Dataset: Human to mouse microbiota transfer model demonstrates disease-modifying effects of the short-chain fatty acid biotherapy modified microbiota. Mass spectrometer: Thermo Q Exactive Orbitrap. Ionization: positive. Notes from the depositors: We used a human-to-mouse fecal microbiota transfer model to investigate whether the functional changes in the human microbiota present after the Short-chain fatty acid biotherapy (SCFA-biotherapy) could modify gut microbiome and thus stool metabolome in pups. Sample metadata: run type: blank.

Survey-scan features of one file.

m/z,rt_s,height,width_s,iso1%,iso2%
435.330,1689,3.1e5,6,-,-
680.453,1689,2.9e5,7,-,-
158.118,1689,2.4e5,15,-,-
227.138,1690,4.1e5,28,-,-
173.081,1690,2.3e5,20,-,-
111.044,1690,3.1e5,7,-,-
310.243,1690,3.1e5,10,-,-
198.149,1691,3.2e5,22,-,-
461.857,1691,2.5e5,7,-,-
340.169,1692,4.4e5,6,-,-
190.108,1692,2.3e5,7,-,-
257.150,1693,2.3e5,10,-,-
566.428,1694,4.0e5,28,-,-
89.071,1694,3.7e5,40,-,-
132.102,1694,2.0e5,11,-,-
169.877,1694,2.0e5,16,-,-
88.076,1695,3.8e5,14,-,-
453.601,1695,2.6e5,6,-,-
158.165,1695,2.6e5,6,-,-
95.060,1696,4.2e5,24,-,-
210.149,1698,3.4e5,61,-,-
199.124,1699,3.4e5,8,-,-
332.258,1702,4.2e5,26,-,-
188.176,1703,3.8e5,17,-,-
353.207,1703,2.6e5,6,-,-
139.050,1703,3.1e5,7,-,-
193.134,1703,3.1e5,11,-,-
156.102,1704,3.5e5,23,-,-
199.170,1704,2.1e5,6,-,-
343.154,1705,3.2e5,24,-,-
100.109,1706,3.3e5,23,-,-
182.154,1706,3.1e5,28,-,-
92.043,1706,2.3e5,31,-,-
464.335,1707,3.5e5,27,-,-
234.186,1707,2.8e5,6,-,-
169.876,1708,2.4e5,14,-,-
299.259,1709,4.1e5,51,-,-
212.165,1709,3.3e5,16,-,-
165.049,1709,3.1e5,17,-,-
461.856,1710,4.1e5,20,-,-
146.165,1710,3.8e5,37,-,-
173.129,1710,2.2e5,8,-,-
247.180,1711,3.0e5,17,-,-
142.123,1711,2.3e5,26,-,-
462.851,1712,4.0e5,9,-,-
316.189,1712,3.9e5,22,-,-
145.986,1712,3.5e5,28,-,-
703.501,1712,2.6e5,10,-,-
228.232,1713,3.6e5,8,-,-
316.286,1713,2.9e5,18,-,-
275.176,1714,3.0e5,15,-,-
113.071,1714,2.8e5,34,-,-
170.118,1715,3.2e5,37,-,-
240.132,1715,3.2e5,6,-,-
404.732,1715,2.9e5,10,-,-
302.566,1715,2.9e5,13,-,-
156.114,1715,2.7e5,21,-,-
132.965,1716,2.7e5,16,-,-
340.693,1717,4.3e5,19,-,-
453.469,1717,3.1e5,16,-,-
156.139,1717,3.0e5,17,-,-
188.176,1717,2.7e5,11,-,-
238.181,1717,2.7e5,15,-,-
469.340,1717,2.5e5,8,-,-
163.133,1718,2.5e5,18,-,-
566.428,1719,2.4e5,6,-,-
152.017,1720,3.3e5,16,-,-
227.153,1721,3.4e5,10,-,-
128.082,1721,2.1e5,15,-,-
137.071,1721,1.8e5,12,-,-
172.116,1722,1.8e5,14,-,-
165.066,1722,1.6e5,17,-,-
159.113,1722,1.6e5,17,-,-
234.186,1723,3.0e5,24,-,-
214.100,1723,1.8e5,12,-,-
158.165,1723,1.6e5,54,-,-
92.043,1723,1.5e5,9,-,-
462.359,1724,2.7e5,11,-,-
116.107,1724,2.2e5,17,-,-
240.132,1725,2.5e5,7,-,-
164.079,1725,1.9e5,11,-,-
173.129,1725,1.4e5,7,-,-
244.192,1725,1.2e5,10,-,-
498.343,1726,2.7e5,14,-,-
453.430,1726,2.4e5,7,-,-
319.055,1726,2.4e5,68,-,-
192.945,1726,1.5e5,58,-,-
169.877,1726,1.3e5,7,-,-
399.251,1726,1.3e5,9,-,-
128.933,1726,1.1e5,35,-,-
180.102,1728,2.0e5,12,-,-
145.097,1728,1.7e5,10,-,-
279.232,1728,1.4e5,9,-,-
236.176,1728,1.2e5,10,-,-
151.087,1728,1.2e5,7,-,-
90.055,1728,8.5e4,12,-,-
304.249,1728,2.2e5,16,-,-
166.976,1728,1.3e5,7,-,-
182.025,1728,1.1e5,7,-,-
566.428,1728,1.0e5,11,-,-
121.966,1728,9.9e4,17,-,-
343.294,1729,2.1e5,7,-,-
165.049,1729,1.3e5,15,-,-
194.155,1729,1.2e5,5,-,-
224.186,1729,1.1e5,12,-,-
226.181,1730,1.1e5,10,-,-
150.027,1730,1.1e5,8,-,-
202.217,1730,1.0e5,6,-,-
136.076,1730,9.5e4,17,-,-
154.123,1730,8.6e4,10,-,-
158.097,1731,1.1e5,24,-,-
277.923,1731,9.9e4,9,-,-
229.200,1731,9.6e4,75,-,-
222.113,1732,2.0e5,21,-,-
256.155,1732,1.1e5,7,-,-
148.097,1733,1.0e5,8,-,-
212.075,1733,9.2e4,29,-,-
169.034,1737,8.7e4,36,-,-
212.129,1740,1.0e5,8,-,-
212.057,1740,9.9e4,14,-,-
103.087,1743,3.9e5,6,-,-
298.909,1743,1.3e5,74,-,-
144.077,1743,1.2e5,19,-,-
124.087,1743,9.0e4,7,-,-
404.034,1746,8.3e4,36,-,-
138.067,1751,9.5e4,35,-,-
119.082,1757,4.2e5,6,-,-
103.087,1757,4.1e5,4,-,-
85.076,1757,2.1e5,12,-,-
198.129,1757,1.7e5,32,-,-
161.071,1759,1.0e5,28,-,-
212.129,1760,9.0e4,24,-,-
153.029,1760,9.0e4,29,-,-
166.089,1761,1.2e5,18,-,-
340.180,1773,8.5e4,14,-,-
103.087,1775,2.3e5,6,-,-
110.071,1775,1.2e5,13,-,-
103.087,1786,3.2e5,8,-,-
119.082,1786,2.7e5,6,-,-
85.076,1786,1.8e5,8,-,-
235.913,1787,1.8e5,4,-,-
166.089,1787,1.1e5,41,-,-
340.204,1793,9.0e4,47,-,-
103.087,1795,3.5e5,4,-,-
85.076,1795,2.5e5,4,-,-
103.087,1802,3.5e5,5,-,-
119.082,1802,2.1e5,7,-,-
110.071,1802,1.3e5,5,-,-
122.072,1803,1.9e5,12,-,-
119.082,1811,3.8e5,7,-,-
110.071,1811,2.8e5,6,-,-
128.082,1811,2.4e5,4,-,-
98.071,1811,1.3e5,8,-,-
144.077,1811,1.3e5,16,-,-
125.082,1811,8.6e4,50,-,-
233.915,1812,2.1e5,4,-,-
340.339,1816,1.5e5,8,-,-
340.192,1816,1.3e5,21,-,-
103.087,1819,3.9e5,6,-,-
85.051,1819,1.0e5,105,-,-
119.082,1823,2.9e5,12,-,-
103.087,1825,3.4e5,6,-,-
166.089,1830,1.0e5,27,-,-
340.204,1835,9.8e4,7,-,-
453.397,1839,8.7e4,35,-,-
103.087,1840,2.6e5,7,-,-
235.913,1847,1.6e5,10,-,-
340.192,1848,1.4e5,29,-,-
340.340,1848,1.1e5,7,-,-
453.240,1848,8.4e4,36,-,-
103.087,1849,2.5e5,10,-,-
119.082,1850,2.3e5,11,-,-
85.076,1850,1.2e5,18,-,-
233.915,1852,1.9e5,8,-,-
340.336,1857,9.7e4,6,-,-
166.089,1857,9.3e4,24,-,-
88.076,1862,2.2e5,130,-,-
103.087,1864,2.6e5,5,-,-
340.329,1868,1.4e5,11,-,-
340.178,1868,1.1e5,19,-,-
140.082,1869,2.2e5,10,-,-
154.098,1869,1.3e5,6,-,-
100.112,1869,1.1e5,25,-,-
137.082,1869,1.1e5,5,-,-
453.397,1869,9.7e4,49,-,-
136.087,1869,9.6e4,8,-,-
175.098,1869,8.6e4,6,-,-
227.152,1869,8.5e4,115,-,-
235.913,1877,1.8e5,4,-,-
110.071,1882,2.0e5,4,-,-
128.082,1882,1.8e5,4,-,-
101.071,1882,1.5e5,14,-,-
98.071,1882,1.1e5,7,-,-
340.316,1882,9.1e4,19,-,-
340.294,1883,1.0e5,11,-,-
166.089,1885,8.7e4,7,-,-
340.328,1888,1.0e5,9,-,-
100.112,1894,1.1e5,29,-,-
103.087,1908,2.2e5,6,-,-
